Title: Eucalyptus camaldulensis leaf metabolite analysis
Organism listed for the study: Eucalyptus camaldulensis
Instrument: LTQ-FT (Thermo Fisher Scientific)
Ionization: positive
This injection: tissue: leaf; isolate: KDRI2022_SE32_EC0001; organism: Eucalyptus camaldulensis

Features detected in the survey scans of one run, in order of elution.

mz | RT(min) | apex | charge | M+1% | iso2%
539.283 | 35.66 | 3.9e4 | 1 | 44 | -
380.022 | 35.66 | 1.9e4 | - | - | -
582.349 | 35.66 | 1.7e4 | - | - | -
610.212 | 35.66 | 1.4e4 | - | - | -
545.330 | 35.66 | 1.1e4 | - | - | -
415.194 | 35.69 | 4.0e4 | - | - | -
701.303 | 35.69 | 2.8e4 | - | - | -
417.210 | 35.69 | 2.6e4 | - | - | -
271.188 | 35.69 | 1.9e4 | - | - | -
571.203 | 35.69 | 1.6e4 | - | - | -
410.239 | 35.69 | 1.6e4 | - | - | -
588.229 | 35.69 | 1.4e4 | - | - | -
397.150 | 35.72 | 5.1e4 | - | - | -
526.229 | 35.72 | 1.9e4 | - | - | -
678.371 | 35.72 | 1.7e4 | - | - | -
665.282 | 35.72 | 1.6e4 | - | - | -
464.249 | 35.72 | 1.6e4 | - | - | -
529.265 | 35.72 | 1.3e4 | - | - | -
701.172 | 35.74 | 5.4e4 | 1 | 41 | -
309.998 | 35.74 | 4.2e4 | - | - | -
478.264 | 35.74 | 3.2e4 | - | - | -
642.240 | 35.77 | 2.1e4 | - | - | -
795.331 | 35.77 | 1.7e4 | - | - | -
561.161 | 35.77 | 1.7e4 | - | - | -
540.947 | 35.77 | 1.1e4 | - | - | -
795.347 | 35.79 | 5.6e4 | 1 | 40 | -
483.221 | 35.79 | 4.5e4 | 1 | 26 | -
533.316 | 35.79 | 3.7e4 | - | - | -
537.248 | 35.79 | 3.0e4 | - | - | -
633.182 | 35.79 | 2.0e4 | - | - | -
515.267 | 35.79 | 1.8e4 | - | - | -
795.304 | 35.79 | 1.5e4 | - | - | -
811.404 | 35.79 | 1.4e4 | - | - | -
532.293 | 35.79 | 1.3e4 | - | - | -
425.239 | 35.85 | 5.1e4 | - | - | -
442.261 | 35.85 | 4.4e4 | - | - | -
377.042 | 35.85 | 4.1e4 | - | - | -
417.210 | 35.85 | 2.4e4 | - | - | -
311.995 | 35.85 | 1.6e4 | - | - | -
381.036 | 35.85 | 1.3e4 | - | - | -
447.206 | 35.88 | 6.6e4 | 1 | 20 | -
447.217 | 35.88 | 5.3e4 | - | - | -
516.281 | 35.88 | 5.0e4 | - | - | -
521.236 | 35.88 | 4.7e4 | - | - | -
442.251 | 35.88 | 4.5e4 | - | - | -
866.479 | 35.88 | 3.1e4 | - | - | -
519.208 | 35.91 | 5.9e4 | - | - | -
703.391 | 35.91 | 5.3e4 | - | - | -
277.641 | 35.91 | 5.1e4 | - | - | -
311.149 | 35.91 | 4.5e4 | - | - | -
509.233 | 35.91 | 4.4e4 | - | - | -
329.160 | 35.91 | 4.2e4 | - | - | -
805.331 | 35.91 | 4.0e4 | 1 | 40 | -
288.633 | 35.91 | 3.0e4 | - | - | -
407.193 | 35.91 | 2.7e4 | - | - | -
288.631 | 35.91 | 2.1e4 | - | - | -
1102.702 | 35.91 | 1.9e4 | - | - | -
286.153 | 35.94 | 2.9e4 | - | - | -
993.363 | 35.94 | 2.6e4 | - | - | -
277.643 | 35.94 | 2.5e4 | - | - | -
277.634 | 35.94 | 1.8e4 | - | - | -
571.309 | 35.94 | 1.6e4 | - | - | -
625.213 | 35.98 | 3.7e4 | - | - | -
595.239 | 35.98 | 3.1e4 | - | - | -
647.196 | 35.98 | 2.9e4 | - | - | -
497.275 | 35.98 | 2.0e4 | - | - | -
558.176 | 35.98 | 2.0e4 | - | - | -
609.347 | 35.98 | 1.4e4 | - | - | -
612.266 | 36.01 | 2.6e4 | - | - | -
610.307 | 36.01 | 1.5e4 | - | - | -
498.234 | 36.01 | 1.1e4 | - | - | -
236.180 | 36.01 | 1.1e4 | - | - | -
572.271 | 36.05 | 5.0e4 | - | - | -
943.416 | 36.05 | 4.9e4 | - | - | -
571.276 | 36.05 | 2.6e4 | - | - | -
649.288 | 36.05 | 1.8e4 | - | - | -
519.166 | 36.08 | 3.3e4 | - | - | -
514.211 | 36.08 | 3.3e4 | - | - | -
938.461 | 36.08 | 2.3e4 | - | - | -
347.170 | 36.13 | 3.5e4 | - | - | -
1118.725 | 36.13 | 3.3e4 | - | - | -
1124.651 | 36.13 | 1.4e4 | - | - | -
495.223 | 36.17 | 5.1e4 | - | - | -
442.251 | 36.19 | 3.7e4 | - | - | -
260.593 | 36.19 | 3.3e4 | - | - | -
260.594 | 36.19 | 2.9e4 | - | - | -
871.402 | 36.19 | 2.5e4 | - | - | -
967.417 | 36.19 | 2.0e4 | - | - | -
236.184 | 36.19 | 1.9e4 | - | - | -
261.146 | 36.22 | 6.4e4 | - | - | -
261.141 | 36.22 | 6.0e4 | - | - | -
260.604 | 36.22 | 5.6e4 | - | - | -
263.618 | 36.22 | 5.4e4 | - | - | -
263.625 | 36.22 | 5.3e4 | - | - | -
1009.497 | 36.22 | 4.5e4 | - | - | -
833.419 | 36.22 | 4.2e4 | - | - | -
1025.389 | 36.22 | 3.6e4 | 1 | 52 | -
484.225 | 36.22 | 3.5e4 | - | - | -
951.418 | 36.22 | 3.5e4 | - | - | -
252.632 | 36.22 | 3.4e4 | - | - | -
1095.472 | 36.22 | 3.1e4 | - | - | -
252.628 | 36.22 | 2.9e4 | - | - | -
311.142 | 36.22 | 2.6e4 | - | - | -
557.282 | 36.22 | 2.4e4 | - | - | -
696.843 | 36.22 | 2.4e4 | - | - | -
260.606 | 36.22 | 2.2e4 | - | - | -
243.623 | 36.22 | 2.1e4 | - | - | -
273.123 | 36.22 | 2.1e4 | - | - | -
889.409 | 36.22 | 2.0e4 | - | - | -
1041.325 | 36.22 | 2.0e4 | - | - | -
249.206 | 36.22 | 1.5e4 | - | - | -
516.281 | 36.22 | 1.1e4 | - | - | -
1031.435 | 36.24 | 6.4e4 | 1 | 58 | 16
263.623 | 36.24 | 5.9e4 | - | - | -
261.147 | 36.24 | 5.8e4 | - | - | -
1009.456 | 36.24 | 5.2e4 | 1 | 59 | -
1113.540 | 36.24 | 4.8e4 | 1 | 45 | -
377.042 | 36.24 | 3.9e4 | 1 | 19 | 78
524.238 | 36.24 | 3.7e4 | - | - | -
311.147 | 36.24 | 2.9e4 | - | - | -
269.809 | 36.24 | 1.8e4 | - | - | -
243.628 | 36.24 | 1.7e4 | - | - | -
359.746 | 36.24 | 1.7e4 | - | - | -
1174.493 | 36.27 | 5.8e4 | 1 | 55 | -
508.276 | 36.27 | 3.3e4 | - | - | -
1179.449 | 36.27 | 3.2e4 | 1 | 55 | -
1173.404 | 36.27 | 2.5e4 | 1 | 93 | -
616.298 | 36.27 | 1.6e4 | - | - | -
1099.422 | 36.27 | 1.5e4 | - | - | -
243.626 | 36.27 | 1.2e4 | - | - | -
653.209 | 36.29 | 6.7e4 | - | - | -
380.032 | 36.29 | 6.4e4 | 1 | 28 | -
631.203 | 36.29 | 4.6e4 | - | - | -
1094.469 | 36.29 | 4.2e4 | - | - | -
575.283 | 36.29 | 2.9e4 | - | - | -
564.302 | 36.29 | 2.8e4 | - | - | -
473.239 | 36.29 | 1.6e4 | - | - | -
513.231 | 36.29 | 1.6e4 | - | - | -
574.301 | 36.29 | 1.2e4 | - | - | -
670.235 | 36.32 | 3.5e4 | - | - | -
485.236 | 36.32 | 3.3e4 | - | - | -
573.255 | 36.32 | 2.6e4 | - | - | -
385.148 | 36.32 | 1.9e4 | - | - | -
811.921 | 36.32 | 1.1e4 | - | - | -
552.338 | 36.34 | 6.3e4 | - | - | -
309.998 | 36.34 | 3.9e4 | - | - | -
911.392 | 36.34 | 2.4e4 | - | - | -
466.265 | 36.34 | 1.7e4 | - | - | -
607.272 | 36.34 | 1.1e4 | - | - | -
515.286 | 36.37 | 4.7e4 | 1 | 36 | -
385.139 | 36.37 | 1.6e4 | - | - | -
223.093 | 36.37 | 1.4e4 | - | - | -
641.242 | 36.40 | 6.4e4 | - | - | -
376.029 | 36.40 | 5.3e4 | 1 | 19 | -
636.287 | 36.40 | 4.3e4 | - | - | -
577.226 | 36.40 | 4.1e4 | - | - | -
561.161 | 36.40 | 3.5e4 | - | - | -
562.229 | 36.40 | 3.0e4 | - | - | -
555.245 | 36.40 | 2.8e4 | - | - | -
376.043 | 36.40 | 2.1e4 | - | - | -
539.193 | 36.40 | 1.6e4 | - | - | -
571.276 | 36.40 | 1.2e4 | - | - | -
387.129 | 36.43 | 3.7e4 | - | - | -
545.204 | 36.43 | 2.9e4 | - | - | -
1101.698 | 36.43 | 2.5e4 | - | - | -
833.419 | 36.43 | 2.4e4 | - | - | -
589.287 | 36.43 | 1.7e4 | - | - | -
625.327 | 36.43 | 1.3e4 | - | - | -
1121.546 | 36.46 | 6.0e4 | 1 | 74 | 26
769.426 | 36.46 | 4.5e4 | - | - | -
530.314 | 36.46 | 3.2e4 | - | - | -
1066.549 | 36.46 | 2.0e4 | - | - | -
256.634 | 36.46 | 1.6e4 | - | - | -
349.162 | 36.46 | 1.4e4 | - | - | -
265.649 | 36.46 | 1.1e4 | - | - | -
265.143 | 36.50 | 6.5e4 | - | - | -
531.280 | 36.50 | 5.9e4 | - | - | -
788.376 | 36.50 | 5.9e4 | 2 | 129 | -
329.157 | 36.50 | 5.5e4 | - | - | -
521.280 | 36.50 | 5.0e4 | - | - | -
805.402 | 36.50 | 4.5e4 | - | - | -
639.274 | 36.50 | 4.4e4 | - | - | -
823.396 | 36.50 | 4.2e4 | - | - | -
523.758 | 36.50 | 3.9e4 | - | - | -
523.738 | 36.50 | 3.9e4 | 2 | 47 | -
521.261 | 36.50 | 3.7e4 | 2 | 81 | -
420.718 | 36.50 | 3.1e4 | - | - | -
311.142 | 36.50 | 2.8e4 | - | - | -
311.146 | 36.50 | 2.4e4 | - | - | -
523.767 | 36.50 | 2.4e4 | 2 | 44 | -
621.265 | 36.50 | 2.2e4 | - | - | -
675.292 | 36.50 | 2.2e4 | - | - | -
348.165 | 36.50 | 2.1e4 | - | - | -
267.627 | 36.50 | 2.0e4 | - | - | -
1026.467 | 36.50 | 2.0e4 | - | - | -
267.628 | 36.50 | 1.8e4 | - | - | -
267.624 | 36.50 | 1.8e4 | - | - | -
265.140 | 36.50 | 1.8e4 | - | - | -
521.290 | 36.50 | 1.7e4 | - | - | -
420.703 | 36.50 | 1.7e4 | - | - | -
